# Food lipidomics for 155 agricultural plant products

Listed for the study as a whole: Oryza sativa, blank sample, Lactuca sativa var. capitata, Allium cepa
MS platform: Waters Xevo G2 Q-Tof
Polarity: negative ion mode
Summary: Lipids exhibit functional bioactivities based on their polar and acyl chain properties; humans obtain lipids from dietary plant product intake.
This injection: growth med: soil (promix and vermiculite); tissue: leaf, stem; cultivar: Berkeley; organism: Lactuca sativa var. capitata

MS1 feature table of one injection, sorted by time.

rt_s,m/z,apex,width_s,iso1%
544,938.5358,3.9e2,1,-
544,106.0441,1.9e2,3,-
545,694.4579,4.6e2,6,-
545,199.8055,2.9e2,2,-
545,121.0422,1.6e2,3,-
545,937.5497,3.0e2,3,-
545,142.8825,2.5e2,2,-
545,136.0479,1.8e2,1,-
545,692.4490,1.6e2,1,-
546,669.4536,4.2e2,3,-
546,939.5291,1.8e2,3,-
546,697.4741,5.7e2,2,-
546,197.8083,3.7e2,3,-
546,793.4464,1.5e2,3,-
546,734.4596,2.6e2,2,-
547,670.4669,2.8e2,2,-
547,139.0077,1.8e2,1,-
547,106.0392,1.6e2,1,-
548,197.8115,2.0e2,1,-
548,219.8514,1.9e2,2,-
548,756.4436,2.5e2,2,-
548,815.4082,1.7e2,1,-
548,199.8106,1.9e2,1,-
548,201.9611,1.5e2,2,-
549,197.8068,2.3e2,1,-
549,195.8134,1.9e2,2,-
549,758.4641,1.8e2,3,-
549,320.7130,2.4e2,3,-
549,672.4714,5.2e2,9,-
549,322.7167,3.4e2,2,-
549,106.0412,1.9e2,2,-
549,148.0518,1.6e2,2,-
549,763.4664,1.5e2,1,-
550,124.0520,3.6e2,2,-
550,696.4768,4.9e2,3,-
550,937.5365,3.6e2,3,-
550,187.9445,3.1e2,2,-
550,756.4489,3.0e2,2,-
551,673.4822,2.7e2,5,-
551,672.4626,5.8e2,2,-
551,959.8166,1.9e2,2,-
552,829.7077,6.4e2,4,-
552,830.7138,6.1e2,4,-
552,939.5526,1.6e2,1,-
553,938.5476,2.4e2,2,-
553,670.4494,1.8e2,4,-
553,127.0481,5.2e2,1,-
553,144.8811,3.8e2,5,-
553,691.4389,3.0e2,4,-
553,698.4732,2.0e2,2,-
553,758.4636,1.6e2,3,-
553,146.9647,2.6e2,1,-
553,137.0251,1.8e2,2,-
553,106.0422,1.8e2,4,-
553,142.8832,3.1e2,4,-
554,669.4533,5.8e2,2,-
554,696.4657,3.9e2,3,-
554,110.0422,2.7e2,2,-
554,195.8140,1.9e2,4,-
555,952.5133,1.9e2,3,-
555,139.0087,1.8e2,1,-
555,231.9327,1.6e2,2,-
555,322.7108,3.0e2,3,-
555,134.0357,2.7e2,1,-
556,669.4464,5.8e2,4,-
556,976.8297,5.8e2,2,-
556,187.9429,2.4e2,1,-
556,160.8440,1.7e2,1,-
556,197.8104,4.1e2,3,-
556,144.8808,2.3e2,2,-
556,692.4466,1.5e2,3,-
556,937.5373,2.4e2,2,-
557,696.4713,5.3e2,3,-
557,729.4143,2.0e2,2,-
557,201.9516,1.6e2,1,-
557,322.7146,3.0e2,2,-
558,320.7156,3.2e2,4,-
558,697.4765,3.8e2,4,-
558,144.8845,2.4e2,3,-
558,141.9382,1.6e2,2,-
558,976.8123,4.1e2,4,41
558,734.4598,2.5e2,1,-
558,793.4160,2.0e2,2,-
559,670.4551,2.1e2,2,-
559,197.8097,3.2e2,1,-
559,142.8858,2.9e2,1,-
559,144.8800,2.8e2,3,-
559,646.6427,2.0e2,3,-
559,216.9061,1.9e2,1,-
560,106.0400,3.2e2,1,-
560,485.2791,3.2e2,1,-
560,322.7199,2.6e2,3,-
560,181.9402,2.6e2,2,-
561,219.8450,4.4e2,2,-
561,694.4565,3.9e2,2,-
561,669.4443,4.5e2,2,42
561,691.4404,3.2e2,2,-
561,136.0471,2.0e2,4,-
561,142.8825,1.9e2,2,-
562,106.0389,2.8e2,2,-
562,112.9966,1.6e2,2,-
562,669.4540,5.8e2,2,-
562,756.4483,2.4e2,2,-
562,691.4478,3.4e2,1,-
562,197.8099,3.0e2,2,-
562,324.7129,1.9e2,2,-
562,975.8156,4.7e2,2,-
562,121.0401,1.8e2,2,-
563,139.0061,2.5e2,3,-
563,320.7144,2.5e2,2,-
563,696.4723,5.6e2,2,-
563,669.4664,3.4e2,1,-
563,160.8925,1.7e2,1,-
563,111.0202,2.0e2,1,-
563,136.0552,2.0e2,1,-
564,951.5022,1.6e2,4,-
564,322.7162,2.9e2,5,-
564,146.9635,2.1e2,2,-
564,219.8480,1.6e2,3,-
564,699.4796,3.5e2,2,-
564,146.9687,1.8e2,3,-
565,937.5215,2.4e2,1,-
565,142.8859,2.4e2,3,-
565,134.0366,2.3e2,3,-
565,939.5313,2.3e2,1,-
565,793.4389,2.3e2,2,-
565,219.8396,1.7e2,1,-
566,698.4759,1.6e2,2,-
566,144.8818,3.3e2,3,-
566,432.6274,2.3e2,2,-
567,195.8106,5.3e2,2,-
567,142.8811,3.4e2,1,-
567,219.8446,1.8e2,2,-
567,696.4681,5.3e2,3,-
567,219.8476,3.2e2,1,-
567,197.8076,2.5e2,4,-
568,123.0570,3.2e2,1,-
568,670.4600,4.0e2,3,-
568,124.0511,3.8e2,2,-
568,120.0576,3.4e2,1,-
568,696.4832,3.7e2,2,-
568,112.9993,1.9e2,1,-
568,127.0513,1.7e2,1,-
569,672.4734,5.1e2,4,-
569,756.4330,3.1e2,2,-
569,106.0422,2.1e2,1,-
569,729.4041,1.7e2,3,-
569,195.8136,1.6e2,6,-
569,694.4567,5.1e2,4,-
569,122.0316,1.8e2,3,-
569,107.0254,1.6e2,3,-
570,136.0523,3.4e2,2,-
570,938.5470,2.7e2,3,-
570,673.4783,2.4e2,3,-
570,951.5157,2.2e2,2,-
571,696.4600,3.8e2,3,-
572,670.4565,3.2e2,4,-
572,231.9323,2.2e2,1,-
572,136.0542,1.5e2,1,-
573,697.4778,5.2e2,3,-
573,791.4218,2.6e2,3,-
573,951.5168,2.7e2,4,-
573,692.4410,2.3e2,1,-
573,162.8939,1.7e2,1,-
574,144.8836,4.4e2,2,-
574,142.8846,3.4e2,2,-
574,106.0415,3.4e2,1,-
574,322.7185,2.6e2,1,-
574,134.0352,2.3e2,1,-
574,937.5357,3.6e2,5,-
574,939.5338,2.2e2,2,-
574,199.8091,1.9e2,2,-
574,769.4356,1.7e2,1,-
575,672.4662,6.7e2,3,-
575,219.8445,1.6e2,2,-
575,696.4711,4.5e2,8,-
576,187.9432,2.9e2,3,-
576,146.9654,2.2e2,3,-
577,793.4271,2.3e2,2,-
577,485.2752,2.0e2,4,-
577,697.4904,6.6e2,1,-
577,938.5295,3.3e2,2,-
577,691.4397,3.1e2,3,-
577,107.0271,2.3e2,2,-
578,673.4860,2.5e2,2,-
578,697.4801,3.0e2,3,-
578,952.5330,2.3e2,2,-
579,137.0086,1.9e2,1,-
579,182.8317,3.2e2,2,-
579,162.8366,1.7e2,4,-
579,136.0522,3.3e2,2,-
579,106.0392,5.5e2,1,-
579,758.4508,2.0e2,3,-
580,763.4705,2.7e2,2,-
580,199.8018,2.3e2,4,-
580,181.9408,1.9e2,2,-
580,1004.8388,3.2e2,2,-
580,754.4274,1.9e2,1,-
581,669.4427,5.0e2,2,-
581,938.5381,3.8e2,1,-
581,672.4673,3.4e2,2,54
581,195.8107,3.1e2,2,-
581,780.4512,2.2e2,1,-
581,697.4888,3.8e2,2,-
581,320.7237,3.1e2,2,-
581,952.5211,2.9e2,2,-
581,1004.8745,1.9e2,2,-
581,134.0355,1.6e2,2,-
582,144.8807,3.9e2,2,-
582,694.4613,3.9e2,2,-
582,756.4573,2.3e2,1,-
582,937.5328,4.1e2,2,-
582,146.9609,1.5e2,2,-
583,219.8475,2.4e2,2,-
583,697.4755,1.7e2,2,-
583,106.0423,1.7e2,2,-
583,792.4145,2.5e2,2,-
583,134.0381,3.8e2,1,-
583,148.0498,2.4e2,2,-
583,692.4410,1.9e2,2,-
583,939.5269,1.6e2,3,-
583,951.5097,1.6e2,5,-
584,734.4634,1.6e2,5,-
584,673.4749,4.6e2,1,-
584,123.0584,1.9e2,1,-
584,142.8848,3.6e2,3,-
585,144.8857,3.2e2,3,-
585,669.4541,5.6e2,6,-
585,1004.8521,3.4e2,2,-
585,142.8811,2.0e2,4,-
586,691.4393,3.0e2,4,-
586,110.0430,2.2e2,2,-
586,672.4775,4.4e2,2,-
586,106.0422,3.4e2,2,-
586,791.4073,2.8e2,3,-
586,485.2819,1.9e2,4,-
586,226.8957,1.6e2,3,-
586,939.5545,1.5e2,3,-
587,672.4699,4.3e2,3,-
587,320.7165,2.7e2,2,-
588,123.0558,2.4e2,3,-
588,322.7141,1.9e2,2,-
588,1472.9798,1.5e2,2,-
588,144.8823,4.0e2,1,-
588,673.6765,2.2e2,3,-
588,221.8429,1.6e2,1,-
589,938.5366,2.9e2,4,-
589,134.0385,1.9e2,6,-
589,697.4755,3.8e2,3,-
589,693.4651,6.1e2,1,-
589,142.8799,2.8e2,4,-
589,674.6889,2.4e2,4,-
589,673.4757,2.1e2,1,-
589,1004.8534,1.5e2,2,-
590,144.8819,3.8e2,1,-
590,670.4458,2.1e2,2,-
590,1003.8646,3.2e2,3,-
590,146.9675,1.8e2,2,-
591,110.0398,1.6e2,3,-
591,322.7146,2.6e2,3,-
591,754.4268,1.8e2,3,-
591,673.4800,2.4e2,1,-
591,144.8784,2.3e2,2,-
591,197.8072,2.8e2,3,-
592,106.0437,3.1e2,3,-
592,819.5191,2.2e2,1,-
592,1004.8499,1.9e2,1,-
592,107.0255,2.2e2,2,-
592,673.6952,1.8e2,3,-
593,697.4733,5.8e2,1,-
593,756.4429,3.9e2,3,-
593,157.9308,3.0e2,1,-
593,696.4725,6.0e2,2,-
593,938.5396,4.3e2,1,-
594,144.8778,2.9e2,1,-
594,146.8791,2.0e2,3,-
594,1473.9643,1.9e2,2,-
594,937.5305,3.4e2,4,-
594,187.9405,2.0e2,2,-
594,485.2930,1.8e2,2,-
595,727.4166,1.6e2,1,-
595,127.0481,1.8e2,1,-
595,672.4636,4.9e2,2,-
595,791.4274,1.8e2,2,-
596,142.8778,3.7e2,3,-
596,697.4785,3.4e2,2,-
596,670.4684,2.0e2,1,-
596,322.7198,3.1e2,4,-
596,756.4461,4.2e2,1,-
596,127.0524,2.3e2,1,-
597,142.8858,3.6e2,1,-
597,139.0098,2.4e2,2,-
597,134.0362,2.3e2,1,-
597,148.0527,2.1e2,2,-
597,123.0564,1.8e2,4,-
597,136.0529,1.9e2,3,-
597,698.4874,1.8e2,3,-
598,697.4665,4.5e2,2,-
598,162.8388,1.6e2,3,-
598,673.4909,1.9e2,3,-
599,320.7204,2.8e2,2,-
599,937.5078,2.6e2,1,-
599,753.4111,2.6e2,2,-
599,691.4324,2.3e2,1,-
599,197.8097,3.4e2,2,-
599,106.0413,2.0e2,1,-
600,672.4739,5.0e2,5,-
601,815.4282,3.0e2,1,-
601,751.4023,2.6e2,1,-
601,951.4974,1.8e2,3,-
601,148.0469,1.6e2,2,-
601,181.9396,1.6e2,1,-
601,691.4349,2.9e2,2,-
601,144.8806,3.9e2,6,-
601,938.5302,3.1e2,2,-
601,197.8062,3.0e2,1,-
602,758.4558,2.7e2,2,-
603,756.4304,3.1e2,2,-
603,106.0438,2.8e2,3,-
603,142.8825,2.1e2,3,-
603,672.4643,5.3e2,7,-
603,144.8815,3.6e2,3,-
603,134.0386,2.7e2,3,-
603,110.0403,2.0e2,2,-
604,696.4677,6.4e2,8,-
604,320.7161,2.6e2,2,-
604,692.4419,1.5e2,3,-
604,694.4579,4.7e2,1,-
604,485.2777,2.5e2,1,-
604,780.4420,2.1e2,2,-
604,699.4947,2.0e2,2,-
604,769.4314,1.6e2,3,-
604,127.0485,1.6e2,1,-
605,756.4341,2.6e2,1,-
605,123.0564,3.4e2,3,-
605,730.4313,1.7e2,2,-
605,951.5209,5.9e2,1,65
605,691.4405,2.7e2,2,-
606,197.8090,2.8e2,2,-
607,696.4758,5.1e2,3,-
607,953.5219,2.6e2,3,-
607,485.2801,3.4e2,2,-
607,769.4086,1.6e2,3,-
608,142.8841,2.1e2,3,-
608,791.4226,2.0e2,2,-
608,199.8066,3.1e2,2,-
608,322.7126,2.3e2,2,-
608,669.4518,5.9e2,6,-
608,755.4443,2.3e2,2,-
608,182.8380,2.1e2,2,-
609,694.4507,5.5e2,4,-
609,197.8131,3.1e2,3,-
609,697.4759,4.2e2,3,-
609,195.8138,3.4e2,4,-
609,219.8498,3.2e2,4,-
609,187.9412,1.6e2,2,-
610,123.0571,1.6e2,7,-
610,432.6208,1.7e2,2,-
610,952.4983,4.0e2,1,-
610,670.4506,2.6e2,3,-
610,197.8050,3.8e2,2,-
610,734.4551,2.0e2,4,-
611,182.8380,1.8e2,1,-
611,197.8120,3.5e2,2,-
611,148.0520,2.0e2,1,-
611,134.0362,1.8e2,2,-
611,113.0365,1.5e2,3,-
611,187.9445,1.9e2,2,-
611,120.0547,1.6e2,1,-
612,754.4202,2.5e2,1,-
612,1031.8687,1.5e2,2,-
612,692.4308,3.2e2,1,-
612,670.4502,2.3e2,2,-
613,142.8806,3.2e2,2,-
613,485.2858,1.8e2,2,-
613,727.3877,1.6e2,1,-
613,672.4652,5.6e2,3,-
613,199.8035,2.3e2,2,-
613,696.4667,4.3e2,6,-
613,144.8817,2.7e2,3,-
614,780.4232,3.4e2,2,-
614,952.5225,1.7e2,2,-
614,951.4998,4.9e2,3,-
614,1445.9812,1.8e2,2,-
614,673.4739,2.5e2,2,-
614,324.7143,1.8e2,1,-
614,221.8434,1.6e2,2,-
615,699.5000,1.6e2,1,-
615,320.7145,3.2e2,2,-
615,672.4701,3.7e2,4,-
615,793.4120,1.7e2,2,-
615,669.4370,3.0e2,2,-
615,791.4076,2.1e2,1,-
616,951.4856,1.6e2,2,-
616,691.4297,4.8e2,1,-
616,134.0361,2.6e2,3,-
616,953.5256,2.5e2,2,-
616,734.4550,2.0e2,4,-
617,669.4502,4.0e2,2,-
617,124.0543,3.0e2,2,-
